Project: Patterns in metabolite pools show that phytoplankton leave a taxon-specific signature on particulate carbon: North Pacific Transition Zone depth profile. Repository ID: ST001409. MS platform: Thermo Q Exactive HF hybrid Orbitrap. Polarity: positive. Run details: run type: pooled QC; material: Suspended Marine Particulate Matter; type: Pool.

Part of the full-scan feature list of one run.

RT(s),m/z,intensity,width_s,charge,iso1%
648,871.078,7.4e5,32,-,-
648,186.160,6.8e5,5,1,8
648,870.080,4.1e5,27,-,-
648,552.560,3.1e5,41,-,-
648,269.125,3.1e5,5,-,-
648,115.123,2.8e5,6,-,-
648,714.565,2.8e5,31,-,-
648,720.056,2.8e5,42,-,-
648,715.564,2.6e5,22,-,-
649,104.107,8.2e7,4,1,6
649,87.092,5.5e5,5,-,-
649,101.108,5.5e5,4,-,-
649,130.098,5.3e5,5,-,-
649,60.082,4.1e5,4,-,-
649,105.104,3.4e5,4,-,-
649,144.113,3.0e5,5,-,-
649,712.568,2.8e5,29,-,-
649,156.113,2.8e5,5,-,-
649,713.566,2.7e5,30,-,-
649,155.029,2.6e5,4,-,-
649,201.123,2.5e5,4,-,-
650,73.077,1.1e6,4,-,-
650,85.077,5.4e5,4,-,-
650,99.092,4.1e5,5,-,-
650,128.118,3.9e5,5,-,-
650,157.170,3.6e5,4,-,-
650,103.087,3.0e5,4,-,-
650,164.128,2.8e5,4,-,-
650,88.087,2.5e5,4,-,-
650,151.087,2.5e5,4,-,-
650,121.068,2.4e5,4,-,-
651,71.061,1.2e6,4,-,-
651,60.064,8.2e5,4,-,-
651,86.072,4.3e5,4,-,-
651,60.058,2.4e5,3,-,-
653,417.555,4.4e5,36,-,-
654,606.062,9.2e5,32,-,-
654,604.065,5.7e5,31,-,-
654,609.057,5.3e5,32,-,-
654,287.044,5.1e5,44,-,-
654,603.066,3.8e5,33,-,-
654,247.058,3.0e5,7,1,9
655,74.097,4.6e5,4,-,-
657,713.067,2.2e7,47,-,-
657,711.070,1.8e7,48,-,-
657,717.061,9.5e6,48,1,9
657,707.076,2.0e6,50,-,-
657,179.041,1.8e6,48,-,-
657,716.062,1.8e6,41,-,-
657,710.071,1.3e6,41,-,-
657,607.060,1.1e6,33,1,61
657,556.054,7.9e5,43,1,49
657,418.553,6.3e5,32,-,-
657,660.064,4.0e5,36,1,14
657,365.550,3.3e5,32,-,-
658,554.057,2.4e6,40,-,-
658,551.062,2.3e6,37,-,-
658,340.047,2.2e6,48,-,-
658,446.054,2.0e6,41,1,27
658,177.044,1.9e6,46,-,-
658,444.057,1.6e6,42,1,35
658,721.055,1.3e6,48,1,6
658,499.057,1.1e6,40,-,-
658,605.063,1.1e6,37,-,-
658,342.044,9.0e5,46,-,-
658,501.054,8.8e5,38,-,-
658,497.060,8.7e5,41,1,12
658,393.050,8.5e5,41,-,-
658,391.053,8.5e5,41,-,-
658,181.038,6.5e5,44,-,-
658,419.552,6.5e5,32,-,-
658,339.048,5.6e5,43,-,-
658,420.550,5.3e5,30,-,-
658,442.060,5.3e5,44,-,-
658,283.050,5.2e5,40,-,-
658,450.048,4.3e5,39,-,-
658,395.047,4.3e5,41,-,-
658,658.066,4.0e5,37,-,-
658,503.051,4.0e5,37,-,-
658,311.548,4.0e5,31,-,-
658,389.056,3.5e5,41,-,-
658,553.558,3.1e5,33,-,-
658,495.063,3.0e5,37,-,-
658,337.051,3.0e5,41,-,-
658,366.549,3.0e5,32,-,-
658,421.549,2.9e5,30,-,-
658,392.052,2.5e5,32,-,-
658,341.045,2.4e5,41,-,-
659,312.547,3.8e5,33,-,-
661,179.074,6.9e6,8,1,7
661,117.055,5.1e5,8,1,5
662,200.008,2.5e5,19,-,-
663,245.113,9.6e6,7,1,11
663,198.011,7.1e5,20,-,-
663,120.066,6.9e5,5,-,-
663,156.984,2.6e5,19,-,-
664,132.077,5.0e7,7,1,4
664,212.095,4.2e7,71,1,7
664,347.145,8.0e6,6,1,14
664,133.074,5.5e5,6,-,-
664,126.066,4.6e5,4,-,-
664,135.048,3.8e5,94,1,9
665,269.105,4.1e5,8,1,13
665,87.092,4.1e5,18,-,-
665,114.067,3.0e5,6,-,-
666,90.055,3.7e6,8,1,3
666,176.092,3.4e6,6,1,7
666,139.018,9.7e5,19,-,-
666,130.086,3.3e5,6,-,-
666,80.948,2.8e5,24,-,-
666,93.074,4.1e6,8,1,3
666,125.071,3.9e5,10,-,-
666,111.056,3.2e5,165,-,-
666,242.115,3.1e5,9,1,8
666,230.096,2.5e5,10,-,-
668,90.092,5.1e5,10,-,-
668,179.056,2.7e5,12,-,-
669,157.074,6.8e6,12,1,6
669,156.077,3.1e6,11,1,7
669,111.069,1.9e6,10,1,6
669,110.072,1.1e6,14,-,-
669,429.138,9.4e5,8,1,19
669,129.066,3.1e5,16,-,-
669,190.108,2.9e5,11,1,13
670,258.110,3.2e7,9,1,9
670,336.087,6.9e5,8,1,10
670,148.043,4.6e5,8,-,-
671,280.092,1.2e6,10,1,10
671,104.107,1.0e6,11,1,6
671,63.064,4.8e5,33,-,-
671,184.073,3.1e5,9,-,-
674,193.053,3.9e6,9,1,7
675,273.148,8.9e5,42,1,12
675,125.082,2.4e5,247,-,-
680,218.139,1.1e6,8,1,12
680,275.124,4.3e5,10,1,12
681,62.061,1.7e7,47,-,-
681,312.041,1.2e6,43,-,-
683,84.081,7.3e5,419,-,-
683,90.092,5.9e5,30,-,-
684,275.071,6.4e5,9,1,9
685,206.103,5.6e5,10,1,8
685,190.108,2.5e5,11,1,11
688,132.066,6.3e5,9,1,6
688,198.124,5.3e5,9,1,12
689,169.986,6.5e5,19,-,-
689,63.065,4.1e5,5,-,-
689,88.076,3.3e5,112,-,-
690,148.004,7.3e5,17,-,-
690,132.102,5.3e5,123,1,7
690,186.124,3.8e5,213,-,-
691,126.022,6.0e6,17,1,2
692,303.119,3.8e6,9,1,13
692,167.049,3.6e5,15,-,-
693,140.047,3.9e5,10,-,-
694,209.048,1.1e7,9,1,7
694,112.087,1.1e6,202,-,-
694,126.066,5.7e5,200,-,-
698,102.128,2.2e6,47,1,7
699,110.027,3.1e5,9,-,-
700,101.071,7.6e5,198,-,-
701,147.076,1.6e7,9,1,6
701,130.050,1.1e7,9,1,5
701,377.146,3.7e6,11,1,1
701,84.045,1.9e6,9,1,5
701,416.217,4.5e5,9,-,-
701,360.150,2.8e5,11,1,17
701,194.085,2.5e5,104,-,-
702,118.087,7.2e6,659,1,5
702,372.190,2.4e6,10,-,-
702,171.113,1.4e6,204,-,-
702,171.076,8.8e5,9,1,7
702,124.087,8.7e5,213,1,8
702,376.142,4.9e5,11,-,-
702,371.187,3.4e5,9,-,-
702,169.058,3.3e5,12,-,-
702,95.061,2.3e6,202,-,-
702,282.118,1.1e6,7,1,13
702,588.234,7.6e5,13,1,9
702,365.106,5.5e5,12,1,14
702,99.056,3.3e5,194,-,-
707,333.129,1.9e7,8,1,15
707,133.061,7.9e5,9,1,6
708,259.031,5.5e5,10,1,8
708,179.074,3.0e5,10,1,12
711,90.055,3.8e6,9,1,3
712,61.040,8.8e5,207,-,-
713,118.061,6.0e5,4,-,-
713,292.036,2.5e5,20,-,-
713,88.113,4.0e6,23,1,6
713,104.071,3.1e6,10,1,5
713,86.061,4.9e5,10,1,6
713,87.045,3.6e5,9,-,-
714,80.948,3.2e5,40,-,-
717,118.061,1.9e6,8,1,3
724,106.050,8.9e5,10,1,4
725,148.060,3.4e6,7,1,6
725,88.040,3.5e5,7,-,-
727,353.056,5.4e6,10,1,12
727,348.070,1.5e6,10,1,10
727,564.144,1.4e6,10,1,21
727,559.159,3.8e5,11,1,24
727,141.047,2.8e5,10,-,-
728,375.038,7.9e5,11,1,13
728,397.020,2.9e5,12,1,13
728,76.040,3.7e6,8,1,2
729,234.077,2.3e6,159,1,7
730,246.156,8.8e5,9,1,8
732,64.016,4.0e5,54,-,-
733,216.063,3.3e5,8,-,-
738,175.071,8.6e5,9,1,7
738,176.103,3.8e5,9,1,9
739,159.077,2.5e5,9,-,-
742,285.145,5.1e5,11,2,26
746,308.116,3.3e5,7,1,12
746,206.055,3.0e5,14,-,-
746,399.145,2.5e5,20,1,15
747,184.073,5.7e6,15,1,5
747,192.024,5.1e5,10,1,8
748,259.031,4.9e5,8,1,8
748,250.051,3.8e5,11,1,8
749,97.077,2.4e5,247,-,-
750,148.060,2.2e7,8,1,5
750,130.050,4.6e6,8,1,6
750,84.045,2.5e6,8,1,6
750,102.055,9.9e5,8,1,5
750,171.076,5.4e5,7,1,8
751,377.146,2.4e6,10,-,-
751,588.234,7.0e5,10,1,13
751,376.142,3.1e5,10,-,-
751,502.217,3.0e5,7,-,-
754,372.190,8.5e5,8,-,-
754,296.046,4.3e5,177,-,-
755,175.083,6.3e5,9,1,6
757,64.017,3.2e5,11,-,-
758,162.076,4.0e5,8,1,7
761,134.045,1.7e6,8,-,-
762,178.009,5.1e5,7,-,-
762,439.143,2.5e5,9,1,18
769,80.948,2.6e5,88,-,-
774,64.017,3.3e5,86,-,-
776,88.076,2.9e5,134,-,-
780,104.107,4.2e5,21,1,8
781,128.954,3.2e5,25,-,-
792,273.148,3.4e5,93,-,-
792,167.023,2.4e5,8,-,-
792,189.005,2.3e5,10,-,-
794,312.041,6.9e5,94,-,-
804,173.031,4.8e5,8,-,-
805,216.995,2.5e5,9,-,-
822,62.061,1.0e7,93,-,-
825,63.064,3.0e5,93,-,-
839,180.045,4.0e5,176,-,-
844,139.018,1.5e6,172,-,-
844,111.056,2.7e5,47,-,-
847,132.102,3.0e5,33,-,-
857,128.954,8.1e5,55,-,-
857,97.992,4.7e5,115,-,-
859,64.017,2.9e5,13,-,-
862,164.921,2.7e5,4,-,-
862,203.150,2.7e5,9,1,8
863,142.939,3.9e5,4,-,-
863,369.051,2.8e5,14,1,16
864,132.102,3.0e5,46,-,-
865,233.915,1.3e6,260,-,-
865,99.056,2.5e5,31,-,-
866,338.342,3.6e5,352,-,-
868,116.144,1.7e6,12,1,8
869,232.991,4.4e5,30,-,-
869,364.013,3.4e5,29,-,-
869,84.064,2.9e5,56,-,-
870,248.022,2.3e7,31,1,0
870,593.003,1.1e7,23,1,8
870,478.010,9.8e6,23,1,5
870,707.997,7.8e6,23,1,12
870,230.995,4.9e6,31,-,-
870,365.011,1.4e6,23,-,-
870,575.977,1.1e6,18,-,-
870,460.983,7.1e5,21,-,-
870,249.020,4.6e5,31,-,-
870,711.991,3.0e5,18,-,-
870,596.996,2.7e5,23,-,-
870,690.971,2.7e5,15,-,-
870,481.904,2.6e5,32,-,-
870,133.028,3.3e7,32,1,0
870,363.015,1.1e7,25,-,-
870,822.991,3.4e6,21,1,28
870,765.495,8.4e5,18,1,66
870,650.501,5.7e5,18,-,-
870,651.499,3.9e5,13,1,31
870,535.507,2.7e5,16,1,36
870,577.973,2.6e5,18,-,-
871,880.488,6.7e5,18,1,79
872,345.989,3.2e5,22,-,-
873,103.956,2.4e5,556,-,-
873,134.025,2.4e5,33,-,-
876,134.027,2.7e5,31,-,-
876,252.977,2.5e5,53,-,-
877,146.980,5.7e6,583,-,-
884,124.087,5.7e5,8,-,-
888,144.982,1.3e7,583,-,-
888,250.988,5.2e6,153,-,-
888,265.004,5.5e5,129,-,-
894,292.014,3.2e5,111,-,-
894,111.056,2.3e5,30,-,-
896,268.014,5.1e5,255,-,-
908,145.986,5.5e5,583,-,-
908,260.001,3.5e5,75,-,-
908,188.958,3.0e5,145,-,-
908,190.957,2.9e5,138,-,-
923,104.071,2.5e5,52,-,-
932,353.936,2.1e6,78,-,-
932,355.934,9.0e5,160,-,-
932,237.911,2.8e5,257,-,-
933,235.913,1.3e6,258,-,-
937,126.066,4.0e5,343,-,-
997,312.041,3.5e5,234,1,6
1021,170.068,8.6e5,18,2,15
1037,130.086,3.2e5,26,-,-
1038,147.113,5.5e5,23,1,7
1054,296.046,8.4e5,325,1,4
1078,175.119,6.7e6,21,1,7
1120,353.936,8.1e5,253,1,5
1139,142.939,5.5e5,175,-,-
1143,61.040,9.6e5,427,-,-
1150,240.957,2.4e5,130,-,-
1153,164.921,4.1e5,141,-,-
1162,262.888,3.8e5,169,-,-
1165,257.933,5.2e5,13,-,-
1184,234.077,6.7e5,313,-,-
1228,74.097,2.7e6,410,-,-
1259,137.984,3.8e5,158,-,-
1310,144.928,9.1e5,17,-,-
1318,128.954,4.8e6,18,-,-
